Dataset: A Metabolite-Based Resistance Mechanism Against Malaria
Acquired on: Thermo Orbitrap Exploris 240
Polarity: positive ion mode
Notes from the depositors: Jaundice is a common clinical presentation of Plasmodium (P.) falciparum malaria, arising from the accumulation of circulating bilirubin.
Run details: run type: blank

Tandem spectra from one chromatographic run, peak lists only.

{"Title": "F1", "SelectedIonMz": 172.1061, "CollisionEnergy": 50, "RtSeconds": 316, "mass_to_charge": [126.1012,67.0542,109.1012,77.9346], "int": [100,68,49,25]}

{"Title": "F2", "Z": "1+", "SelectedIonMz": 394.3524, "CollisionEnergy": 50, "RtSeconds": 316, "mass_to_charge": [65.5737,55.2593,94.6784,60.9425,75.7358,282.4449], "int": [100,98,86,86,84,80]}

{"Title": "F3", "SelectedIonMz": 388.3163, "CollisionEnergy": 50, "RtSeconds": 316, "mass_to_charge": [348.2878,93.6418,191.2442,77.8274,73.7065,62.7944], "int": [100,92,92,89,85,83]}

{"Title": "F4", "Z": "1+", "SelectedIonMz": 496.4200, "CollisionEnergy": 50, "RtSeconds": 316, "mass_to_charge": [156.9749,94.5143,153.5103,67.8788], "int": [100,97,92,81]}

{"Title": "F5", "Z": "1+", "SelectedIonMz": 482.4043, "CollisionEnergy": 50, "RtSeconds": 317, "mass_to_charge": [348.0409,89.0598,229.9055,366.0242], "int": [100,98,84,79]}

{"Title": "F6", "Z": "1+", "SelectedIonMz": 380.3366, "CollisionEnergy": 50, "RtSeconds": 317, "mass_to_charge": [94.3919,83.9753,53.5896,105.5214,67.2195,232.2665,94.3992,87.9753], "int": [100,98,98,89,86,86,80,78]}

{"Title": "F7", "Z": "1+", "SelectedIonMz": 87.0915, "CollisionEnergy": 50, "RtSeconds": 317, "mass_to_charge": [62.9644,63.9560], "int": [100,95]}

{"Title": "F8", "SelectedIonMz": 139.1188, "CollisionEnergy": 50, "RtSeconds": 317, "mass_to_charge": [92.1101,139.1222,47.0531,74.0866], "int": [100,13,9,9]}

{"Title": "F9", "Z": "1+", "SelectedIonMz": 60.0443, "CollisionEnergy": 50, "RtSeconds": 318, "mass_to_charge": [60.0443,43.0178,42.0337], "int": [100,36,1]}

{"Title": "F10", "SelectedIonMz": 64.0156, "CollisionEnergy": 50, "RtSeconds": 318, "mass_to_charge": [44.4542,57.3247,45.7047,58.9852,62.3112,50.8784,49.1406,61.4241,40.5055,42.1013,40.8865,42.9991,51.2707,49.5821], "int": [100,98,97,96,96,95,94,93,90,90,88,88,86,85]}

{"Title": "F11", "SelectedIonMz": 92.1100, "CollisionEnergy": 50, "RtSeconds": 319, "mass_to_charge": [92.1098,47.0532,74.0867,55.5029,55.2284,71.4035], "int": [100,46,39,20,19,19]}

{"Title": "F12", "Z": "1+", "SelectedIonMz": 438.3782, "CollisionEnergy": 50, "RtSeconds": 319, "mass_to_charge": [240.8341,94.3319,281.5597,134.9735,131.7626,296.6507,301.5495,61.0323], "int": [100,95,94,94,92,86,85,83]}

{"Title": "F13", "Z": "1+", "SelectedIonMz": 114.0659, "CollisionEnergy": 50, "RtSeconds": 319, "mass_to_charge": [114.0661,44.0495], "int": [100,78]}

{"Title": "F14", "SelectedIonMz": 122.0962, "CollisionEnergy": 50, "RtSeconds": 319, "mass_to_charge": [122.0964,65.7581], "int": [100,8]}

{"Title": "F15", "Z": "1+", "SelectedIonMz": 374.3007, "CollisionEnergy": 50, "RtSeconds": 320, "mass_to_charge": [66.3068,64.6347,98.4686], "int": [100,88,79]}

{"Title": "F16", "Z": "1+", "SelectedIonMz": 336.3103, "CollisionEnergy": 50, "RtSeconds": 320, "mass_to_charge": [69.0703,59.3889,80.0203,122.0087], "int": [100,99,95,92]}

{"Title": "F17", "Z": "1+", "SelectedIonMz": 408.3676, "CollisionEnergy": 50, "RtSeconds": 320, "mass_to_charge": [228.4182,68.6070,116.7223,344.1107,116.0637,69.5469,53.2484,105.2677], "int": [100,90,84,83,80,74,73,63]}

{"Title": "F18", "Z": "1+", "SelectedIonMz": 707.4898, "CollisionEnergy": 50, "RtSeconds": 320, "mass_to_charge": [145.4024,91.8610,125.6481,217.8725,125.4207], "int": [100,94,93,92,85]}

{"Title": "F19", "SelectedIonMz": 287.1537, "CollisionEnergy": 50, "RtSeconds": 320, "mass_to_charge": [177.0675,180.0810,97.0049,216.7498,50.9527], "int": [100,81,38,25,22]}

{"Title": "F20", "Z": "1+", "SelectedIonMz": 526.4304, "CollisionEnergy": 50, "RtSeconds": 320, "mass_to_charge": [89.0597,303.7964,374.0133,316.7866,316.8326,142.1373,281.2358], "int": [100,71,69,66,60,57,57]}

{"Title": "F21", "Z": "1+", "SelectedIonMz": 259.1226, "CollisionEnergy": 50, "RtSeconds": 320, "mass_to_charge": [167.0724,251.2687,73.8790,128.4048], "int": [100,73,65,64]}

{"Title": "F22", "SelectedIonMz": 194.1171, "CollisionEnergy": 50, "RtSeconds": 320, "mass_to_charge": [135.0438,194.1182,58.0651,145.8313,51.9803], "int": [100,64,21,19,19]}

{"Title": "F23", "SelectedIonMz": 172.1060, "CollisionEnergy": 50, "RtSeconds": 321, "mass_to_charge": [126.1014,67.0543,109.1012,94.9842,58.0027,154.0266], "int": [100,58,45,34,29,25]}

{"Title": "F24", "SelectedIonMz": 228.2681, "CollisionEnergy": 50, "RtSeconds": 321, "mass_to_charge": [228.2692,81.0698], "int": [100,60]}

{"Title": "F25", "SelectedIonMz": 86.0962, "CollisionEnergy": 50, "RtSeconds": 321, "mass_to_charge": [86.0964], "int": [100]}

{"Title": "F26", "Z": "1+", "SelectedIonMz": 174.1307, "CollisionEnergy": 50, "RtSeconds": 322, "mass_to_charge": [174.1303,48.9619,101.2946,56.4067], "int": [100,76,69,65]}

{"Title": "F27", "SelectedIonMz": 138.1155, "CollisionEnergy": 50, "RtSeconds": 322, "mass_to_charge": [91.1069,92.1105,91.1134], "int": [100,71,37]}

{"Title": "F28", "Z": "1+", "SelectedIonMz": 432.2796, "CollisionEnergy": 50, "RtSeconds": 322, "mass_to_charge": [51.0903,68.5323,211.1961,94.5200,57.8933,178.3336], "int": [100,94,92,91,86,77]}

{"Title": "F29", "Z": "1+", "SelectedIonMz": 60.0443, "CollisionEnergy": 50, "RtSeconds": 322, "mass_to_charge": [60.0443,43.0178,42.0337], "int": [100,36,1]}

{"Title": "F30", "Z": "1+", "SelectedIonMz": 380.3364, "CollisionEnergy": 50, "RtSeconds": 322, "mass_to_charge": [199.9126,281.1227,127.3665,85.5436,293.4321], "int": [100,97,95,95,87]}

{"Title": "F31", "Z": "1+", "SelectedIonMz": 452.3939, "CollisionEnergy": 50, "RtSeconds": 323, "mass_to_charge": [353.0972,61.8935,77.2085,104.7042,52.5697], "int": [100,96,88,84,75]}

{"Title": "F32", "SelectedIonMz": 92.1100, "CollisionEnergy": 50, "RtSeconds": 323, "mass_to_charge": [92.1101,47.0531,74.0867,44.0487], "int": [100,67,58,17]}

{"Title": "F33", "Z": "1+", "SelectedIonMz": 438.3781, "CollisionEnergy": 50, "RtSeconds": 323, "mass_to_charge": [89.0601,108.4166,340.1609,125.3095,88.6705,69.1703], "int": [100,63,62,55,52,52]}

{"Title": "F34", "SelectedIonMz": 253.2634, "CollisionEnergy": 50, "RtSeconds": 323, "mass_to_charge": [253.2645,125.5764,141.5673,221.1551,74.2749,184.6538,91.8335], "int": [100,35,33,30,29,27,27]}

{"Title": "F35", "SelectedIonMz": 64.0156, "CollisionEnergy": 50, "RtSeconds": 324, "mass_to_charge": [40.4199,53.7999], "int": [100,98]}

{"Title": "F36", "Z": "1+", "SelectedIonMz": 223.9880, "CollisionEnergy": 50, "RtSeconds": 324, "mass_to_charge": [155.9756,74.0914,75.4737,173.5641,100.5742,131.9626,77.5495], "int": [100,86,85,79,79,74,73]}

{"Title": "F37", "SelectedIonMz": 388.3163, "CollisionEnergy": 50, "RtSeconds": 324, "mass_to_charge": [95.0752,117.0119,379.0775,191.2307,95.0542], "int": [100,98,92,89,79]}

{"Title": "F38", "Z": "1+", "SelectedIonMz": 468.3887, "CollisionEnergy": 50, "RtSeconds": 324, "mass_to_charge": [160.4452,222.7577,149.4081,79.1646,53.9158], "int": [100,95,95,91,89]}

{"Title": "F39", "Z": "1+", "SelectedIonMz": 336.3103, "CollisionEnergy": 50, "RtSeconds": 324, "mass_to_charge": [169.2766,190.0961,174.8278,108.2312,122.4160,96.9431,148.7769], "int": [100,80,78,75,71,71,66]}

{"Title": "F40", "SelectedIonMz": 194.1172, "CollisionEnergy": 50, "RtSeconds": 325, "mass_to_charge": [135.0439,194.1176,58.0651,107.0492], "int": [100,64,48,20]}

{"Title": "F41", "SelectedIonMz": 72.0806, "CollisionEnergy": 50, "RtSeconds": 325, "mass_to_charge": [72.0806,56.2130], "int": [100,19]}

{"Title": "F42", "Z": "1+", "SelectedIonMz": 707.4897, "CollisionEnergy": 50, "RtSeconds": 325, "mass_to_charge": [223.8475,118.3180,123.2538,552.7338], "int": [100,93,93,88]}

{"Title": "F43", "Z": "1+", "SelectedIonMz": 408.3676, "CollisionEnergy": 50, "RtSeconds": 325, "mass_to_charge": [76.5598,61.7004,403.2075,138.9798,59.2380,85.5283], "int": [100,97,95,88,86,86]}

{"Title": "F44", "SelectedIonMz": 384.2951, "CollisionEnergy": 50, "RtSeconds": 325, "mass_to_charge": [59.0492,304.3853,363.7059,83.0063], "int": [100,92,86,86]}

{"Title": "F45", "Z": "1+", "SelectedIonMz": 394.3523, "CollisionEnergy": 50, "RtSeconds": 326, "mass_to_charge": [327.6430,101.1321,217.4082,110.2701,306.1276,181.5757,104.5844,261.5549,73.5259], "int": [100,96,85,81,75,75,73,73,72]}

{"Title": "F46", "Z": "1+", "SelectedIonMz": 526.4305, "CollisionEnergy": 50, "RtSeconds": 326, "mass_to_charge": [203.9053,89.8067,404.1707,213.5981,84.8319,76.9334,118.6519], "int": [100,99,96,95,93,88,86]}

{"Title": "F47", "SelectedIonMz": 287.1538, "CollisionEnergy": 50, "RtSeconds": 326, "mass_to_charge": [180.0816,177.0676,97.0049,219.1615,95.9943,76.0134], "int": [100,93,68,36,33,32]}

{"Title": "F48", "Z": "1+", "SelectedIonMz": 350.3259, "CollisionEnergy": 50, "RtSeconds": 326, "mass_to_charge": [289.5128,70.8011,99.8340,96.5979,74.7869,53.5080], "int": [100,99,98,92,85,79]}

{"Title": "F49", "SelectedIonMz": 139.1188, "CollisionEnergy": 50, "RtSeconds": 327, "mass_to_charge": [92.1101,74.0865,47.0531,139.1209,44.0486], "int": [100,14,8,6,2]}

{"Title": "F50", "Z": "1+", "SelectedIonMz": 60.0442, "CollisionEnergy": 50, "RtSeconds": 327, "mass_to_charge": [60.0443,43.0178,42.0338], "int": [100,35,2]}

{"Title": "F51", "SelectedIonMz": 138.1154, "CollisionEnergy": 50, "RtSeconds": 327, "mass_to_charge": [91.1068,92.1102,64.9203], "int": [100,41,18]}

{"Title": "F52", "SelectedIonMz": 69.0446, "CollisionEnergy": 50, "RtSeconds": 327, "mass_to_charge": [69.0446,44.2771], "int": [100,19]}

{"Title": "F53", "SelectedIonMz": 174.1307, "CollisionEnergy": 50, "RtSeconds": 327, "mass_to_charge": [94.5316,148.7529,124.7459,106.5344,44.6090,103.9507,103.3166,100.6080,106.9333], "int": [100,81,81,80,76,75,74,73,71]}

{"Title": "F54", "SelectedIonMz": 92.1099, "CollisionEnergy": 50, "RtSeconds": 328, "mass_to_charge": [92.1102,47.0531,74.0865,44.0486,59.0217], "int": [100,72,56,27,9]}

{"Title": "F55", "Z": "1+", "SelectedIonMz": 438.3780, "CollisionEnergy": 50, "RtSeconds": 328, "mass_to_charge": [89.0600,76.0082,116.9803,363.7570,354.3800], "int": [100,81,81,80,73]}

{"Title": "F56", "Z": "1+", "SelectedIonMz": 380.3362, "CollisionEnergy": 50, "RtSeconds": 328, "mass_to_charge": [129.0138,99.2900,351.0282,200.8216,190.5924,124.2642,81.7554], "int": [100,95,89,86,85,84,82]}

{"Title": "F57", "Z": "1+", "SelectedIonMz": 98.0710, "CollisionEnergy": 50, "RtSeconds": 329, "mass_to_charge": [98.0715,95.0803,43.9901], "int": [100,23,19]}

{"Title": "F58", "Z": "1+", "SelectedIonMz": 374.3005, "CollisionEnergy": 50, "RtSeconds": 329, "mass_to_charge": [175.9991,154.0886,264.2892,70.0268,134.9428], "int": [100,98,96,96,91]}

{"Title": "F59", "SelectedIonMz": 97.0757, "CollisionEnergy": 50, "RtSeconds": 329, "mass_to_charge": [97.0759,56.2664], "int": [100,8]}

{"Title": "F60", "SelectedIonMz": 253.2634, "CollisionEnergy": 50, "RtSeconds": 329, "mass_to_charge": [253.2648,67.9357], "int": [100,31]}
